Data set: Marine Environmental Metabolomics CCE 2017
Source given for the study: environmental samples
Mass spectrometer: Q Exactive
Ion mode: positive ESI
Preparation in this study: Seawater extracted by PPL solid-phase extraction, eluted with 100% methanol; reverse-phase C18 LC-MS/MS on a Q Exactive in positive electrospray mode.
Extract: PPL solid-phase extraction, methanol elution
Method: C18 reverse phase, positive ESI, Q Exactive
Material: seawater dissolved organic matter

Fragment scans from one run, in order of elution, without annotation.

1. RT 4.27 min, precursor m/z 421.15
* 253.1223  15
* 255.1012  14
* 265.1225  15
* 267.1373  15
* 269.1171  20
* 283.1336  16
* 293.1172  16
* 311.1278  23
* 329.1389  26
* 339.1233  24
* 357.1345  31
* 357.1716  14
* 375.1429  28
* 385.1235  26
* 385.1747  15
* 403.1375  47
* 403.1845  14
* 421.1503  100

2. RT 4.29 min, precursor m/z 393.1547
* 211.1128  17
* 227.1071  20
* 241.1231  21
* 255.1383  19
* 265.1220  18
* 269.1174  26
* 283.1330  34
* 285.1489  18
* 287.1277  19
* 301.1069  17
* 301.1436  23
* 311.1273  39
* 329.1016  17
* 329.1391  52
* 347.1508  31
* 357.1344  30
* 375.1457  68
* 393.1557  100

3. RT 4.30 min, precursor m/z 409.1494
* 227.1076  24
* 255.1373  26
* 257.1170  27
* 271.1339  26
* 281.1181  38
* 285.1129  29
* 299.1284  52
* 303.1233  24
* 317.1399  29
* 327.1238  58
* 345.1351  67
* 355.1191  28
* 363.1463  31
* 373.1257  46
* 373.1738  24
* 391.1373  74
* 391.1811  26
* 409.1508  100

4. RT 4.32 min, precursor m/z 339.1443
* 145.1011  43
* 159.1171  41
* 173.0962  40
* 187.1119  51
* 201.0908  37
* 203.1067  39
* 215.1070  56
* 229.1221  68
* 233.1169  51
* 247.0961  42
* 247.1329  46
* 257.1172  68
* 275.0916  47
* 275.1278  100
* 293.1390  57
* 303.1228  76
* 321.1352  94
* 339.1461  100

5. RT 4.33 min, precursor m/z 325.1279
* 145.1013  42
* 159.1171  41
* 173.0965  58
* 187.1119  47
* 191.1064  48
* 201.0911  41
* 205.1225  35
* 215.1073  75
* 217.1225  40
* 219.1016  50
* 233.1169  65
* 243.1014  66
* 261.1122  99
* 279.1215  73
* 289.1078  58
* 289.1437  37
* 307.1183  100
* 325.1287  68

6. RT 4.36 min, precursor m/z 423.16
* 157.1015  41
* 211.1125  38
* 225.1280  43
* 227.1067  43
* 253.1227  44
* 271.1326  38
* 295.1325  48
* 299.1276  66
* 313.1430  67
* 341.1388  100
* 359.1097  51
* 359.1512  100
* 369.1332  55
* 377.1186  53
* 377.1639  50
* 387.1449  100
* 405.1158  43
* 405.1572  98

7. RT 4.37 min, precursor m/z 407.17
* 241.1226  29
* 255.1374  28
* 269.1172  32
* 283.1327  29
* 297.1119  36
* 297.1481  34
* 315.1227  36
* 315.1595  27
* 325.1438  40
* 343.1182  48
* 343.1562  56
* 353.1394  27
* 361.1265  53
* 361.1699  26
* 371.1516  50
* 389.1163  53
* 389.1686  65
* 407.1751  100

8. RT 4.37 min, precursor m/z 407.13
* 227.1066  18
* 241.1220  16
* 253.1227  16
* 255.1384  17
* 269.1175  17
* 283.1326  19
* 297.1119  20
* 297.1484  22
* 315.1226  22
* 325.1074  17
* 325.1437  20
* 343.1179  25
* 343.1556  28
* 361.1274  30
* 371.1519  27
* 389.1231  32
* 389.1631  35
* 407.1325  100

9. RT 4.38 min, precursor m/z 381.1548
* 199.1117  33
* 215.1069  40
* 229.1223  48
* 243.1015  34
* 253.1214  33
* 257.1167  38
* 271.1327  64
* 289.1435  43
* 299.1275  80
* 303.1236  33
* 317.1019  43
* 317.1387  96
* 327.1225  35
* 335.1126  33
* 335.1501  50
* 345.1341  71
* 363.1459  100
* 381.1567  89

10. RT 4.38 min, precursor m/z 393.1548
* 215.1073  16
* 241.1232  22
* 255.1017  15
* 255.1377  18
* 265.1222  15
* 269.1176  22
* 283.1329  28
* 287.1279  16
* 301.1434  25
* 311.1279  35
* 329.1020  17
* 329.1395  43
* 347.1131  15
* 347.1505  31
* 357.1349  31
* 375.1062  16
* 375.1447  58
* 393.1559  100

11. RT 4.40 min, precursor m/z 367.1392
* 215.1066  45
* 229.1223  52
* 241.1228  36
* 243.1012  39
* 257.1173  70
* 259.1332  34
* 261.1113  34
* 275.1279  54
* 285.1122  60
* 285.1483  51
* 303.1227  95
* 303.1583  42
* 321.1341  62
* 331.1178  66
* 331.1544  48
* 349.1294  96
* 349.1676  42
* 367.1384  100

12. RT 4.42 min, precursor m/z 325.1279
* 145.1014  30
* 173.0961  40
* 187.1120  34
* 191.1066  34
* 201.0910  34
* 205.1223  30
* 215.1072  61
* 217.1227  30
* 219.1018  50
* 233.1172  53
* 243.1013  44
* 261.1114  82
* 279.1211  60
* 289.1073  49
* 289.1435  42
* 307.1184  70
* 307.1567  36
* 325.1277  100

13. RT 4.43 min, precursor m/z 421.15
* 107.0857  14
* 225.1268  15
* 265.1220  16
* 267.1376  14
* 269.1177  17
* 283.1324  20
* 297.1117  16
* 311.1272  25
* 339.1255  20
* 339.1604  18
* 357.1321  37
* 357.1722  17
* 375.1456  26
* 385.1237  19
* 385.1713  21
* 403.1350  38
* 403.1808  21
* 421.1489  100

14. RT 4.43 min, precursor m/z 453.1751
* 109.0650  46
* 211.1121  46
* 213.0915  44
* 255.1023  45
* 283.1324  44
* 297.1488  51
* 325.1434  49
* 329.1380  60
* 343.1548  72
* 353.1384  58
* 371.1046  47
* 371.1501  100
* 389.1147  47
* 389.1631  98
* 399.1431  85
* 417.1592  87
* 435.1726  80
* 447.3451  74

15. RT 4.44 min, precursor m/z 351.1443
* 157.1014  31
* 171.1171  30
* 173.0963  28
* 199.1116  37
* 213.1273  26
* 217.1226  29
* 227.1071  34
* 241.1225  46
* 243.1377  25
* 245.1166  35
* 259.1332  45
* 269.1172  40
* 273.1124  24
* 287.1277  74
* 305.1389  52
* 315.1227  57
* 333.1347  88
* 351.1459  100

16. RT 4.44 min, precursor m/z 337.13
* 157.1012  24
* 171.1169  22
* 199.1118  24
* 203.1067  22
* 217.1221  26
* 227.1070  25
* 229.1220  22
* 231.1015  24
* 245.1170  30
* 255.1384  22
* 273.1122  43
* 273.1481  34
* 291.1234  28
* 301.1073  24
* 301.1438  32
* 319.1190  40
* 319.1563  44
* 337.1276  100

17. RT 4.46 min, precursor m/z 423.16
* 267.1384  34
* 271.1327  43
* 285.1139  30
* 295.1328  32
* 297.1485  36
* 299.1275  39
* 313.1432  51
* 331.1171  32
* 331.1554  34
* 341.1393  68
* 359.1127  33
* 359.1503  72
* 369.1328  29
* 377.1641  42
* 387.1458  65
* 405.1159  32
* 405.1577  81
* 423.1660  100

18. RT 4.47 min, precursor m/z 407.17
* 173.0963  22
* 227.1080  29
* 241.1230  23
* 255.1018  22
* 255.1384  26
* 269.1172  23
* 283.1329  25
* 297.1483  32
* 315.1242  22
* 325.1069  23
* 325.1437  45
* 343.1182  33
* 343.1549  44
* 361.1290  33
* 371.1511  35
* 389.1230  52
* 389.1635  57
* 407.1734  100

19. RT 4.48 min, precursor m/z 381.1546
* 157.1013  32
* 215.1069  36
* 229.1223  45
* 243.1377  31
* 253.1222  35
* 257.1169  41
* 271.1327  64
* 275.1277  29
* 289.1436  41
* 299.1277  67
* 317.1021  30
* 317.1386  85
* 327.1232  35
* 335.1115  29
* 335.1495  50
* 345.1345  78
* 363.1458  100
* 381.1558  79

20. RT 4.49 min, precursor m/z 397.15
* 227.1079  47
* 241.1230  52
* 245.1165  46
* 259.1326  41
* 269.1173  47
* 271.1327  40
* 273.1118  53
* 287.1274  76
* 297.1117  44
* 305.1381  41
* 315.1216  99
* 315.1584  46
* 333.1334  100
* 343.1178  52
* 351.1445  48
* 361.1289  82
* 361.1658  44
* 379.1364  92

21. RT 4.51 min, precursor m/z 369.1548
* 173.0963  36
* 203.1069  41
* 215.1080  37
* 217.1223  42
* 231.1379  38
* 241.1221  55
* 245.1172  57
* 259.1324  68
* 269.1174  45
* 277.1427  37
* 287.1275  94
* 305.1017  48
* 305.1380  100
* 315.1221  43
* 323.1495  51
* 333.1337  95
* 351.1447  100
* 369.1537  40

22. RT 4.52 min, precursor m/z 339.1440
* 157.1013  35
* 159.1170  40
* 171.1165  33
* 173.0960  36
* 187.1119  46
* 201.1275  36
* 215.1068  47
* 229.1226  66
* 231.1381  37
* 233.1171  42
* 247.1327  38
* 257.1169  61
* 261.1117  32
* 275.1278  100
* 293.1390  48
* 303.1229  70
* 321.1340  89
* 339.1448  78

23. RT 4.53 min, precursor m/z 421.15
* 211.1125  14
* 267.1382  15
* 269.1174  16
* 283.1324  15
* 297.1490  14
* 311.1276  26
* 313.1438  14
* 329.1391  19
* 339.1264  18
* 339.1599  16
* 357.1328  31
* 357.1720  20
* 375.1428  21
* 385.1207  16
* 385.1712  24
* 403.1333  37
* 403.1817  19
* 421.1487  100

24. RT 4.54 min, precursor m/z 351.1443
* 157.1012  26
* 171.1169  28
* 199.1116  27
* 213.1277  25
* 217.1226  25
* 227.1070  32
* 241.1225  44
* 243.1383  24
* 245.1169  33
* 259.1317  35
* 269.1174  40
* 287.1277  70
* 287.1635  23
* 305.1387  56
* 315.1230  39
* 315.1594  27
* 333.1349  80
* 351.1450  100

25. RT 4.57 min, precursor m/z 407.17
* 241.1229  25
* 253.1221  27
* 255.1389  25
* 269.1176  23
* 283.1324  28
* 287.1278  24
* 297.1478  31
* 315.1228  31
* 315.1591  24
* 325.1438  38
* 343.1180  36
* 343.1546  60
* 361.1255  30
* 361.1692  26
* 371.1504  47
* 389.1229  42
* 389.1638  57
* 407.1731  100

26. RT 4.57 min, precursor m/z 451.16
* 83.0493  22
* 107.0857  19
* 161.0961  19
* 227.1070  19
* 253.1231  21
* 295.1322  24
* 299.1273  21
* 323.1275  21
* 341.1393  39
* 359.1475  23
* 369.1325  38
* 369.1731  23
* 387.1410  48
* 405.1553  20
* 415.1334  38
* 433.1461  54
* 447.3485  23
* 451.1589  100

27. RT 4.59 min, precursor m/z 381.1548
* 171.1169  29
* 173.0963  29
* 211.1120  29
* 215.1068  33
* 229.1223  47
* 243.1379  42
* 257.1172  42
* 271.1325  55
* 275.1278  32
* 289.1431  43
* 299.1274  69
* 303.1228  31
* 317.1383  94
* 327.1221  29
* 335.1495  44
* 345.1340  77
* 363.1449  100
* 381.1552  83

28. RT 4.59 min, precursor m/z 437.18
* 227.1066  32
* 281.1169  34
* 281.1487  36
* 299.1275  35
* 309.1482  36
* 327.1275  36
* 327.1565  41
* 345.1338  35
* 355.1172  33
* 355.1549  66
* 373.1240  63
* 373.1704  49
* 391.1343  39
* 401.1222  39
* 401.1648  59
* 419.1335  58
* 419.1811  57
* 437.1858  100

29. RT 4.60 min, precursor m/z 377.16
* 211.1128  17
* 225.1280  19
* 253.1221  17
* 257.1173  17
* 267.1380  21
* 271.1334  19
* 285.1126  15
* 285.1487  21
* 295.1329  24
* 299.1290  17
* 313.1075  20
* 313.1435  41
* 331.1183  19
* 331.1555  30
* 341.1398  30
* 359.1124  22
* 359.1510  55
* 377.1621  100

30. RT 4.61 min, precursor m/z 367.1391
* 157.1015  24
* 173.0964  26
* 215.1069  30
* 229.1227  31
* 243.1015  26
* 257.1174  46
* 261.1109  22
* 275.1279  35
* 285.1121  41
* 285.1481  35
* 303.1226  59
* 303.1585  28
* 321.1335  38
* 331.1175  46
* 331.1544  33
* 349.1289  60
* 349.1671  27
* 367.1376  100

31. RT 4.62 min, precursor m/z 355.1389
* 173.0957  32
* 187.1121  32
* 189.0917  33
* 199.1115  37
* 203.1069  48
* 217.1229  46
* 231.1022  51
* 245.1174  59
* 263.1277  36
* 273.1120  75
* 273.1479  42
* 291.1225  100
* 301.1066  35
* 301.1428  34
* 309.1330  47
* 319.1174  68
* 319.1542  43
* 337.1286  71

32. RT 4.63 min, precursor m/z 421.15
* 225.1272  15
* 241.1225  16
* 267.1382  15
* 269.1187  15
* 311.1274  19
* 311.1640  14
* 315.1217  13
* 329.1389  17
* 339.1229  23
* 339.1602  18
* 357.1331  28
* 357.1715  23
* 375.1424  22
* 385.1232  21
* 385.1719  17
* 403.1328  37
* 403.1798  23
* 421.1489  100

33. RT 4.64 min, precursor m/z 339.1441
* 145.1012  33
* 159.1170  32
* 171.1168  32
* 173.0963  34
* 187.1119  47
* 203.1068  35
* 215.1070  52
* 229.1226  57
* 233.1170  42
* 247.1328  47
* 257.1174  62
* 275.1277  100
* 293.1385  53
* 303.1227  67
* 303.1586  31
* 321.1338  86
* 321.1706  36
* 339.1444  62

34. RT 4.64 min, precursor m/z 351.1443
* 157.1014  24
* 171.1171  23
* 173.0962  24
* 199.1121  26
* 213.1277  23
* 217.1221  22
* 227.1069  28
* 241.1224  49
* 243.1381  28
* 245.1161  28
* 259.1331  41
* 269.1174  32
* 287.1278  68
* 305.1387  51
* 315.1224  41
* 315.1593  23
* 333.1342  70
* 351.1447  100

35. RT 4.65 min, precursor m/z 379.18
* 171.1169  30
* 227.1071  40
* 229.1223  35
* 241.1229  41
* 255.1012  33
* 269.1170  58
* 273.1122  31
* 287.1278  56
* 297.1119  36
* 297.1485  40
* 315.1226  80
* 315.1593  54
* 333.1335  69
* 343.1179  44
* 343.1554  54
* 361.1287  77
* 361.1681  65
* 379.1804  100

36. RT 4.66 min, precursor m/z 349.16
* 171.1170  52
* 173.0966  46
* 197.1326  51
* 211.1124  42
* 215.1066  54
* 225.1274  55
* 229.1214  56
* 239.1434  46
* 257.1176  72
* 257.1537  57
* 267.1378  51
* 285.1127  78
* 285.1484  98
* 303.1231  91
* 303.1598  69
* 313.1436  55
* 331.1183  70
* 331.1555  100

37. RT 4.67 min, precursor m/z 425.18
* 227.1074  54
* 229.1225  45
* 255.1375  45
* 269.1178  47
* 297.1477  47
* 315.1224  67
* 315.1584  48
* 325.1433  52
* 343.1171  62
* 343.1549  92
* 361.1281  100
* 361.1658  60
* 371.1500  49
* 379.1348  45
* 389.1140  67
* 389.1644  87
* 407.1254  82
* 407.1838  51

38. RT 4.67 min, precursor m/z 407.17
* 225.1269  22
* 241.1225  22
* 255.1371  28
* 269.1171  25
* 283.1328  22
* 297.1126  21
* 297.1482  36
* 315.1229  31
* 315.1595  22
* 325.1440  39
* 343.1180  27
* 343.1555  46
* 361.1262  32
* 361.1669  25
* 371.1505  43
* 389.1225  37
* 389.1625  59
* 407.1733  100

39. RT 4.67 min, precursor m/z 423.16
* 225.1274  26
* 227.1065  24
* 229.1223  24
* 253.1228  32
* 267.1377  25
* 271.1331  27
* 295.1325  33
* 297.1481  31
* 299.1277  32
* 313.1428  47
* 331.1542  28
* 341.1384  61
* 359.1498  62
* 369.1334  35
* 377.1638  36
* 387.1424  57
* 405.1558  62
* 423.1660  100

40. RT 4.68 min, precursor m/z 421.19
* 157.1012  36
* 269.1178  38
* 283.1327  43
* 297.1124  44
* 297.1492  36
* 311.1277  48
* 313.1434  35
* 329.1391  56
* 339.1263  45
* 339.1570  49
* 357.1321  82
* 357.1722  48
* 375.1418  54
* 385.1230  57
* 385.1727  37
* 403.1324  100
* 403.1793  64
* 421.1899  92

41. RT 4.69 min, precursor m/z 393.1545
* 157.1012  15
* 213.1277  15
* 227.1068  17
* 241.1228  22
* 255.1375  26
* 267.1375  15
* 269.1171  20
* 283.1329  32
* 287.1277  20
* 301.1431  25
* 311.1277  30
* 315.1224  15
* 329.1388  48
* 347.1509  27
* 357.1337  33
* 375.1453  46
* 375.1908  16
* 393.1551  100

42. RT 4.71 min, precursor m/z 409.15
* 227.1072  26
* 253.1223  27
* 257.1166  27
* 271.1323  27
* 283.1328  27
* 285.1121  27
* 299.1277  39
* 317.1387  28
* 327.1224  47
* 327.1594  34
* 345.1341  61
* 345.1707  31
* 363.1453  38
* 373.1252  49
* 373.1726  27
* 391.1338  56
* 391.1797  31
* 409.1454  100

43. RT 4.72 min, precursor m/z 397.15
* 145.1013  38
* 241.1225  43
* 245.1175  42
* 259.1321  36
* 269.1180  41
* 271.1327  40
* 287.1275  68
* 305.1377  43
* 315.1222  100
* 315.1583  46
* 333.1332  86
* 343.1174  37
* 351.1425  49
* 361.1282  79
* 361.1654  48
* 379.1396  76
* 379.1775  36
* 397.1447  66

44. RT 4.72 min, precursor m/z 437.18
* 173.0959  49
* 281.1169  54
* 285.1484  49
* 309.1484  63
* 313.1430  69
* 327.1224  60
* 327.1594  71
* 337.1423  55
* 345.1335  51
* 355.1175  50
* 355.1543  100
* 373.1222  72
* 373.1690  96
* 383.1512  56
* 391.1324  51
* 401.1645  93
* 419.1320  87
* 419.1793  100

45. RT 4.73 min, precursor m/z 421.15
* 109.0646  16
* 199.1120  14
* 265.1219  14
* 267.1382  14
* 269.1177  17
* 283.1324  15
* 297.1482  17
* 311.1270  21
* 329.1389  22
* 339.1259  19
* 339.1592  19
* 357.1321  30
* 357.1716  22
* 375.1414  25
* 385.1676  27
* 403.1316  32
* 403.1855  29
* 421.1477  100

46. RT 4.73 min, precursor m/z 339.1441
* 159.1170  35
* 161.0961  31
* 171.1170  32
* 173.0963  36
* 187.1118  44
* 201.1271  31
* 215.1071  52
* 229.1224  67
* 233.1168  38
* 247.1326  48
* 257.1172  65
* 261.1117  31
* 275.1278  97
* 293.1382  66
* 303.1224  79
* 303.1585  38
* 321.1338  100
* 339.1439  85

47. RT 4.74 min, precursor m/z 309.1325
* 145.1010  28
* 157.1014  28
* 159.1169  30
* 161.0962  30
* 171.1169  27
* 173.1326  29
* 175.1119  38
* 189.0909  30
* 199.1116  36
* 203.1067  49
* 217.1225  52
* 227.1068  35
* 245.1168  77
* 249.1115  26
* 263.1281  59
* 273.1126  38
* 291.1235  75
* 309.1344  100

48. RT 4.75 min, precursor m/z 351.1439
* 157.1016  25
* 171.1168  32
* 199.1122  32
* 217.1222  26
* 227.1069  29
* 241.1224  37
* 243.1382  27
* 245.1169  29
* 259.1331  42
* 269.1175  27
* 287.1275  73
* 287.1636  27
* 305.1387  51
* 315.1226  41
* 315.1594  25
* 333.1343  72
* 333.1719  25
* 351.1445  100

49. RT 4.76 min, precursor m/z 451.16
* 109.0650  19
* 157.1011  16
* 227.1075  15
* 267.1382  17
* 285.1126  17
* 295.1326  15
* 309.1480  16
* 323.1268  16
* 341.1390  27
* 351.1228  16
* 369.1315  27
* 369.1730  22
* 387.1403  31
* 405.1521  22
* 415.1306  27
* 433.1426  36
* 447.3484  28
* 451.1551  100

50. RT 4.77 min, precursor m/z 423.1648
* 173.0962  28
* 225.1274  29
* 229.1221  26
* 241.1223  30
* 253.1225  29
* 257.1165  26
* 267.1380  28
* 271.1324  32
* 295.1323  36
* 299.1279  36
* 313.1427  49
* 331.1543  29
* 341.1391  55
* 359.1496  66
* 377.1618  31
* 387.1411  49
* 405.1573  58
* 423.1687  100

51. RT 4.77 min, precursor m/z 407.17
* 109.0649  19
* 157.1011  24
* 211.1113  20
* 241.1210  20
* 255.1382  29
* 269.1173  23
* 283.1327  25
* 297.1482  39
* 315.1263  19
* 325.1438  38
* 343.1178  30
* 343.1551  50
* 361.1256  25
* 361.1666  29
* 371.1497  48
* 389.1223  39
* 389.1624  55
* 407.1737  100

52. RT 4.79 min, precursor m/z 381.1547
* 145.1013  30
* 213.1276  30
* 215.1066  34
* 229.1225  44
* 243.1379  39
* 257.1176  39
* 271.1328  52
* 275.1280  31
* 289.1433  43
* 299.1273  63
* 303.1227  30
* 317.1383  100
* 327.1221  39
* 335.1490  53
* 345.1336  68
* 345.1712  32
* 363.1446  77
* 381.1552  79

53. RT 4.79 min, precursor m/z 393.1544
* 157.1013  16
* 227.1069  18
* 241.1229  24
* 255.1380  19
* 269.1172  17
* 283.1327  29
* 287.1276  20
* 301.1434  26
* 311.1275  31
* 329.1389  49
* 329.1757  15
* 333.1342  16
* 347.1500  31
* 357.1341  32
* 357.1722  16
* 375.1454  58
* 375.1839  15
* 393.1546  100

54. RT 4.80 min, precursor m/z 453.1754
* 109.0649  44
* 151.0755  37
* 173.0962  42
* 215.1070  35
* 283.1322  42
* 297.1477  39
* 325.1429  53
* 327.1583  35
* 329.1380  38
* 343.1548  60
* 353.1371  46
* 371.1487  63
* 389.1613  66
* 399.1414  36
* 417.1514  56
* 435.1700  77
* 447.3492  44
* 453.1790  100

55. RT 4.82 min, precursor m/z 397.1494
* 203.1062  37
* 227.1070  44
* 241.1231  43
* 245.1167  39
* 269.1178  44
* 273.1134  36
* 287.1275  67
* 291.1230  37
* 305.1381  42
* 315.1222  73
* 315.1588  53
* 333.1332  100
* 333.1703  41
* 343.1192  37
* 351.1447  52
* 361.1285  82
* 361.1655  40
* 379.1366  94

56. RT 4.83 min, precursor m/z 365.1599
* 157.1013  32
* 171.1167  29
* 199.1120  30
* 213.1277  34
* 227.1074  29
* 241.1227  35
* 255.1381  44
* 259.1325  36
* 273.1487  37
* 283.1324  55
* 287.1277  30
* 301.1067  36
* 301.1431  83
* 319.1548  61
* 329.1387  56
* 347.1122  36
* 347.1508  81
* 365.1609  100

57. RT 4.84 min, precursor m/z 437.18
* 185.0965  42
* 253.1228  42
* 267.1381  51
* 281.1539  45
* 285.1121  43
* 299.1279  48
* 309.1480  60
* 313.1435  44
* 327.1225  57
* 327.1531  61
* 355.1543  100
* 373.1214  64
* 373.1692  97
* 383.1473  53
* 391.1306  42
* 401.1624  90
* 419.1319  64
* 419.1798  88

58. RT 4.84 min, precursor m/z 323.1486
* 157.1014  39
* 159.1171  35
* 171.1169  36
* 173.0964  34
* 203.1064  39
* 213.1273  34
* 217.1219  41
* 231.1006  30
* 231.1377  48
* 241.1221  36
* 259.0964  32
* 259.1329  83
* 277.1111  47
* 277.1446  44
* 287.1279  44
* 305.1014  33
* 305.1389  93
* 323.1514  100

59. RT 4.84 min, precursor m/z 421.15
* 183.1166  12
* 269.1169  13
* 283.1325  18
* 297.1479  16
* 311.1271  17
* 311.1646  13
* 329.1382  15
* 339.1230  13
* 339.1595  20
* 343.1556  13
* 357.1336  22
* 357.1704  25
* 375.1414  18
* 385.1274  12
* 385.1682  21
* 403.1310  30
* 403.1780  24
* 421.1480  100

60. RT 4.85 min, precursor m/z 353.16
* 171.1169  36
* 173.0964  38
* 187.1122  47
* 215.1070  52
* 217.1223  42
* 229.1227  50
* 243.1014  44
* 243.1381  55
* 261.1116  42
* 271.1327  75
* 289.1069  100
* 289.1433  97
* 307.1175  43
* 307.1544  47
* 317.1387  78
* 335.1119  67
* 335.1496  90
* 353.1604  70

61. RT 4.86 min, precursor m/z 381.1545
* 189.0912  44
* 231.1021  45
* 245.1169  53
* 255.1381  60
* 259.1316  49
* 273.1120  57
* 273.1483  53
* 283.1328  50
* 291.1226  44
* 301.1068  53
* 301.1430  82
* 319.1173  83
* 319.1545  89
* 329.1385  50
* 337.1283  47
* 347.1497  100
* 365.1229  63
* 365.1606  74

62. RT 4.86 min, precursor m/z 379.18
* 199.1121  39
* 227.1074  43
* 241.1227  48
* 255.1378  46
* 269.1173  50
* 269.1533  39
* 271.1335  39
* 287.1277  62
* 297.1120  41
* 297.1482  58
* 315.1224  76
* 315.1592  74
* 333.1334  57
* 343.1180  53
* 343.1553  74
* 361.1287  91
* 361.1671  71
* 379.1786  100

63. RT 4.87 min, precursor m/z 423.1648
* 199.1117  24
* 225.1288  20
* 253.1227  25
* 267.1379  23
* 271.1332  22
* 295.1322  29
* 299.1274  30
* 313.1430  42
* 317.1393  23
* 331.1547  28
* 341.1389  55
* 345.1345  20
* 359.1501  57
* 369.1322  24
* 377.1642  24
* 387.1406  44
* 405.1548  67
* 423.1667  100

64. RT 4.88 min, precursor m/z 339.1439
* 111.0803  48
* 159.1168  35
* 173.0963  32
* 187.1117  40
* 201.1276  28
* 215.1069  43
* 229.1227  58
* 231.1376  29
* 233.1171  35
* 247.1330  46
* 257.1174  58
* 275.1279  100
* 293.1383  66
* 303.1224  67
* 303.1584  39
* 321.1333  78
* 321.1706  29
* 339.1434  81

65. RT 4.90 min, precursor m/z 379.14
* 157.1012  23
* 227.1074  22
* 231.0766  22
* 241.1225  25
* 255.1378  22
* 269.1173  28
* 269.1534  28
* 287.1277  31
* 297.1480  33
* 315.1222  46
* 315.1590  46
* 333.1332  35
* 333.1701  23
* 343.1182  23
* 343.1549  38
* 361.1283  43
* 361.1659  45
* 379.1376  100

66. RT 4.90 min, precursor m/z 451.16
* 157.1014  18
* 173.0964  19
* 267.1383  19
* 281.1533  19
* 313.1427  19
* 323.1273  21
* 327.1597  18
* 341.1388  28
* 359.1488  19
* 369.1293  31
* 369.1738  27
* 387.1406  45
* 387.1910  21
* 415.1375  26
* 415.1870  23
* 433.1436  49
* 447.3473  25
* 451.1537  100

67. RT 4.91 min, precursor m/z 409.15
* 201.0914  43
* 229.1229  41
* 253.1232  42
* 257.1172  50
* 281.1170  49
* 285.1121  48
* 299.1277  73
* 303.1225  40
* 317.1382  58
* 327.1223  75
* 327.1591  65
* 345.1339  100
* 345.1711  53
* 363.1435  60
* 373.1283  68
* 373.1666  62
* 391.1323  90
* 391.1852  67

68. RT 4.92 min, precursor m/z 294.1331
* 111.0443  3
* 138.0915  15
* 139.0389  8
* 150.0915  56
* 190.0863  20
* 202.1224  8
* 204.1020  13
* 230.1177  15
* 232.0971  4
* 248.1277  10
* 249.1233  5
* 258.1125  63
* 276.1229  99
* 294.1335  100

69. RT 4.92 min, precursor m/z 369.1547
* 173.0964  34
* 175.1117  38
* 199.1120  37
* 213.1275  35
* 217.1231  44
* 231.1378  38
* 241.1228  49
* 243.1384  36
* 245.1174  48
* 259.1328  79
* 277.1435  37
* 287.1276  78
* 305.1382  96
* 315.1223  49
* 323.1498  43
* 333.1331  89
* 351.1443  100
* 369.1502  80

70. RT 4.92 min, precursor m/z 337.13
* 159.1171  29
* 171.1169  30
* 185.0967  25
* 185.1326  25
* 187.1117  25
* 199.1122  27
* 229.1227  26
* 231.1377  29
* 245.1169  35
* 255.1384  36
* 273.1125  42
* 273.1483  56
* 291.1230  49
* 291.1591  27
* 301.1432  52
* 319.1179  50
* 319.1550  65
* 337.1271  100

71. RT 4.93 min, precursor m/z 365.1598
* 157.1015  32
* 171.1168  38
* 199.1117  34
* 213.1279  32
* 227.1074  34
* 241.1225  40
* 255.1378  53
* 259.1316  31
* 273.1484  45
* 283.1326  57
* 287.1277  34
* 301.1068  33
* 301.1429  98
* 319.1548  56
* 329.1387  75
* 347.1122  40
* 347.1502  87
* 365.1605  100

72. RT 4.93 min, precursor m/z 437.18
* 145.1014  34
* 225.1276  35
* 267.1381  38
* 285.1474  36
* 299.1278  38
* 309.1479  47
* 313.1430  38
* 327.1595  49
* 337.1436  43
* 355.1546  78
* 359.1490  33
* 373.1216  43
* 373.1677  87
* 383.1496  52
* 391.1814  36
* 401.1620  78
* 419.1291  43
* 419.1771  100

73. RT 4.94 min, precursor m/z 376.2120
* 93.0699  1
* 97.1010  1
* 107.0856  3
* 109.0649  1
* 125.0960  1
* 135.0803  1
* 153.0910  2
* 206.1177  17
* 298.1788  2
* 313.1261  1
* 314.2096  1
* 316.1914  2
* 332.2220  5
* 340.1901  2
* 358.1291  1
* 358.2025  11
* 359.1317  1
* 376.2106  100

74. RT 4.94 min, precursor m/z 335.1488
* 157.1013  24
* 159.1172  20
* 171.1171  24
* 183.1169  22
* 187.1119  23
* 197.1320  21
* 201.1276  19
* 211.1118  20
* 215.1077  25
* 225.1275  24
* 229.1226  36
* 243.1379  40
* 271.1329  53
* 289.1436  42
* 299.1277  30
* 317.1036  21
* 317.1394  60
* 335.1503  100
